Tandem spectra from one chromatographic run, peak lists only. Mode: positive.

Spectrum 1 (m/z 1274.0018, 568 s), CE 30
Peak m/z	I [%]
643.3625	92
721.1233	100

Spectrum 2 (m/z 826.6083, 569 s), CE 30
Peak m/z	I [%]
96.1029	11
125.8500	12
149.9016	12
159.0671	12
184.0730	100
357.9420	12
419.1591	13
504.3447	14
524.3208	19

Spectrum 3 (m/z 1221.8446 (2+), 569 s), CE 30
Peak m/z	I [%]
184.0530	9
184.0730	100
524.3143	12
645.4896	20
646.4895	17
769.4776	13
770.4897	11
806.5771	10
828.5538	14
829.5570	17

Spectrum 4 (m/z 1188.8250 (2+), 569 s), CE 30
Peak m/z	I [%]
174.6248	78
219.8326	75
625.3900	75
784.9783	100
1163.9626	75
1212.7686	81
2075.2864	80

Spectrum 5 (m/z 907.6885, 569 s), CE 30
Peak m/z	I [%]
128.4020	29
135.2186	27
184.0737	100
278.5152	31
461.2324	31

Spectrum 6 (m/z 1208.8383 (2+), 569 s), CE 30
Peak m/z	I [%]
181.6653	21
184.0731	100
212.3149	21
260.8119	23
312.1127	20
812.1895	24
1865.9459	26

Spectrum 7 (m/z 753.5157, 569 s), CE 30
Peak m/z	I [%]
241.1346	74
354.3833	74
452.6545	89
485.2615	74
585.4838	100

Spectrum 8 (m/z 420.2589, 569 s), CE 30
Peak m/z	I [%]
51.5688	90
60.0935	91
60.0981	89
63.7848	94
144.0691	100

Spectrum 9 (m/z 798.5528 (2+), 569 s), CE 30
Peak m/z	I [%]
161.9549	42
184.0735	100
238.5663	39
594.4975	45
1008.8447	48

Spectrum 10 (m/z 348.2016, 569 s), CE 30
Peak m/z	I [%]
58.0499	100
59.5165	93
81.7735	100

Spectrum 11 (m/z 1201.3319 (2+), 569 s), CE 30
Peak m/z	I [%]
176.3240	38
184.0733	100
223.2685	36
223.3029	40
424.7849	39
1494.9653	45

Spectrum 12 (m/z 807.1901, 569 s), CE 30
Peak m/z	I [%]
86.0963	3
184.0733	100
185.0765	4

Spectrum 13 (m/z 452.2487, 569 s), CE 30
Peak m/z	I [%]
52.9203	87
95.9381	88
106.9068	95
153.9380	90
259.2480	94
385.2660	100

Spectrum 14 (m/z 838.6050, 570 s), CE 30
Peak m/z	I [%]
109.4577	17
146.9138	22
184.0730	100
528.2814	20

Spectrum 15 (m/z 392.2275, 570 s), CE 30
Peak m/z	I [%]
71.0853	26
149.0229	100
150.0258	32
349.9253	19

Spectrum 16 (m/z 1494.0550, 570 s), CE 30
Peak m/z	I [%]
184.0730	100
692.4845	5
806.5733	5
901.7123	5
920.5542	5

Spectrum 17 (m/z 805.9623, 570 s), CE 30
Peak m/z	I [%]
86.0962	3
184.0733	100

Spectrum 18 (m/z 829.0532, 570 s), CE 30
Peak m/z	I [%]
146.9816	71
184.0732	3
339.2886	7
487.2235	5
623.5018	10
624.5062	4
645.4849	100
646.4884	47
769.4769	25
770.4827	13

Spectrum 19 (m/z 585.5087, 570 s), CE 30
Peak m/z	I [%]
95.0853	100
121.9181	53
223.2045	56

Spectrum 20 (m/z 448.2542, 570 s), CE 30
Peak m/z	I [%]
50.8183	85
60.7977	82
74.2030	94
74.4520	87
121.8915	100
203.7600	94
261.0159	98

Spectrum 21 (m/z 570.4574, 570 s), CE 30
Peak m/z	I [%]
89.0593	72
97.0729	42
133.0856	100
359.8698	48

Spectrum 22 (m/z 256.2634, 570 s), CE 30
Peak m/z	I [%]
50.6365	21
53.4334	20
68.9681	22
80.1902	20
82.3235	24
110.9138	22
142.5491	21
194.6537	23
206.3891	22
256.2637	100

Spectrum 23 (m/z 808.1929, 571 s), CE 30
Peak m/z	I [%]
86.0962	4
124.9996	2
184.0733	100
185.0765	15

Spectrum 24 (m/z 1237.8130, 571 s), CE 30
Peak m/z	I [%]
184.0731	74
198.0886	18
277.9473	15
339.7942	11
493.2759	13
504.3458	36
524.3141	100

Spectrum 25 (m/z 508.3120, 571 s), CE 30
Peak m/z	I [%]
98.8179	94
224.8457	100

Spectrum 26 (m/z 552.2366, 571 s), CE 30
Peak m/z	I [%]
102.9777	87
134.0423	93
360.0643	91
404.0071	100
538.9213	89

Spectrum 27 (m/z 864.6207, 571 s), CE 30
Peak m/z	I [%]
184.0731	100
806.5726	6

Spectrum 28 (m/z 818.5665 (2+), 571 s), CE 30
Peak m/z	I [%]
184.0730	100
185.0774	4
524.3143	4
525.3152	3
645.4880	7
646.4907	7
770.4852	4
818.5674	3
828.5550	2
829.5536	4

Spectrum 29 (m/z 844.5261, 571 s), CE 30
Peak m/z	I [%]
133.8565	13
162.9561	64
184.0734	100
307.2600	14
472.8204	16
546.5872	15
683.5199	15
703.0246	15
785.4531	27

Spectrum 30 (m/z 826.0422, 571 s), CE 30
Peak m/z	I [%]
115.1456	18
132.9411	19
184.0740	55
353.1593	20
437.8011	20
504.3462	48
522.1884	18
524.3141	100
525.3168	32
623.4921	22

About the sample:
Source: Caenorhabditis elegans
MS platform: Thermo Orbitrap ID-X Tribrid
Study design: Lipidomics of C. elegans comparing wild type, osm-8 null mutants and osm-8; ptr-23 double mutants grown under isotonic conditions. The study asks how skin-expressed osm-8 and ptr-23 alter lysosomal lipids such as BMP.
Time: day 1 adult
Genotype: wild type
Method: positive mode lipidomics, C18
Material: whole worms (day 1 adults)
Medium: NGM plates with OP50, 51 mM NaCl
Study: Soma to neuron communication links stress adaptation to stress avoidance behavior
